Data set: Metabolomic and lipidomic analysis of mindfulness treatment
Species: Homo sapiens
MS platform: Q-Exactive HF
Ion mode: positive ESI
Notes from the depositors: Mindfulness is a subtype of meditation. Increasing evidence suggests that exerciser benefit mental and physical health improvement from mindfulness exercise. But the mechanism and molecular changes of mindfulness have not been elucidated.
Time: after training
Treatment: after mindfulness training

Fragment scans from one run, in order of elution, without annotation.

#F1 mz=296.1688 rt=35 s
strong (>30%): 193.1311 236.1367 296.1683

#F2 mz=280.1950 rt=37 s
strong (>30%): 177.1573 220.1629 280.1955
medium (5-30%): 85.0289 207.9163
weak (<5%): 60.0818 87.0447 101.0601 104.1074 119.0208 149.0235 150.0272 197.2387 220.1867 221.0177 243.8378

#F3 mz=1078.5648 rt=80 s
strong (>30%): 119.0856 531.2736
medium (5-30%): 133.0648 263.1273
weak (<5%): 83.0496 91.0547 111.0442 135.0802 235.1475 307.1180 397.2004 411.1792

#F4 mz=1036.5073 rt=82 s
strong (>30%): 119.0857 531.2736
medium (5-30%): 133.0648 263.1275 397.2000
weak (<5%): 91.0548 135.0804 206.8929 307.1169 411.1809

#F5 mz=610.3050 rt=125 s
strong (>30%): 223.0518 565.2473
medium (5-30%): 57.0707 133.0645 147.1158 159.0798 279.1144 380.2247 443.2792 509.1836 610.3115
weak (<5%): 344.2615

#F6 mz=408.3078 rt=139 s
strong (>30%): 81.0190 94.0268 221.1746 250.1778
medium (5-30%): 108.0419 136.0735 150.0890 164.1048 178.1205 192.1355 195.1225 206.1515 208.9000 236.1618 266.1720 362.3025 406.2917
weak (<5%): 248.1620

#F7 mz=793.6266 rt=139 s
strong (>30%): 81.0190 236.1618 250.1775 266.1723 408.3081
medium (5-30%): 94.0266 136.0733 150.0888 164.1042 178.1199 192.1360 206.1515 220.1670 221.1749 222.1826 362.3016 406.2928
weak (<5%): 108.0424

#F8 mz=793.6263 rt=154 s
strong (>30%): 81.0190 221.1745 236.1617 250.1773 266.1724
medium (5-30%): 94.0266 108.0424 136.0730 150.0889 164.1047 178.1205 192.1362 206.1507 220.1670 222.1817 294.1685 362.3023 408.3083

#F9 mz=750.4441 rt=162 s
strong (>30%): 152.0064 219.1742 314.1124 750.4414
medium (5-30%): 86.0969 166.0228 184.0737 185.0936 203.1422 241.1554 339.0667 370.1757 532.2769 694.6653 746.6627
weak (<5%): 87.0484 306.1336

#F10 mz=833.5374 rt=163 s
strong (>30%): 184.0732 219.1741
medium (5-30%): 86.0970 163.1116 203.1431 362.1713
weak (<5%): 125.0002 149.0965 185.0769 524.2723 542.2842 704.3856

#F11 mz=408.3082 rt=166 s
strong (>30%): 81.0192 94.0266 221.1744 236.1623 250.1776
medium (5-30%): 89.0601 122.0572 136.0732 150.0897 164.1050 178.1211 181.9548 192.1356 195.1230 206.1514 220.1666 266.1718 362.3050

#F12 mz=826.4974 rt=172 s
strong (>30%): 184.0731 219.1742 390.1631 826.4962
medium (5-30%): 152.0066 203.1432 261.1471 347.1558 608.3312
weak (<5%): 86.0971 207.1051 241.1547 370.1713 372.1547 495.9846 716.6732
